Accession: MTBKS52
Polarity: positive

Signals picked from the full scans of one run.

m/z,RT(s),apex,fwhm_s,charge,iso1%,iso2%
505.256,670,1.1e2,9,1,35,-
480.303,672,8.8e1,3,-,-,-
301.219,672,8.2e1,7,-,-,-
337.275,672,1.7e2,8,-,-,-
283.208,672,1.0e2,4,-,-,-
283.204,674,8.8e1,7,1,24,-
478.286,675,1.6e3,7,1,26,6
452.237,676,1.4e2,6,-,-,-
522.344,676,3.0e2,5,-,-,-
452.241,677,1.4e2,7,1,26,-
633.202,677,9.1e1,8,1,42,-
520.325,678,4.2e3,8,-,-,-
579.281,678,3.6e2,9,1,35,-
412.207,678,8.8e1,7,-,-,-
521.336,679,1.6e3,7,-,-,-
1039.666,679,1.0e2,8,-,-,-
561.271,680,8.7e1,10,-,-,-
353.267,680,5.1e2,8,-,-,-
537.298,680,2.1e2,7,-,-,-
560.375,680,1.1e2,7,-,-,-
546.358,681,1.2e2,6,-,-,-
532.351,681,1.1e2,4,1,46,-
532.343,681,1.1e2,8,-,-,-
261.223,682,1.3e2,7,-,-,-
354.271,683,1.5e2,7,-,-,-
497.310,684,2.1e2,7,-,-,-
522.282,684,4.0e2,6,1,30,-
337.280,685,7.9e1,8,-,-,-
482.325,686,1.0e2,8,-,-,-
480.299,688,1.6e2,7,-,-,-
507.270,689,9.9e1,9,-,-,-
333.242,689,1.3e2,9,1,27,-
335.258,690,4.0e2,11,-,-,-
469.235,690,1.2e2,9,-,-,-
982.533,690,8.9e1,6,1,55,-
955.570,690,8.2e1,6,1,56,-
478.282,691,2.4e3,7,1,30,-
460.278,691,9.5e1,3,1,42,-
997.623,691,1.4e2,4,1,54,-
984.554,691,1.1e2,6,1,53,21
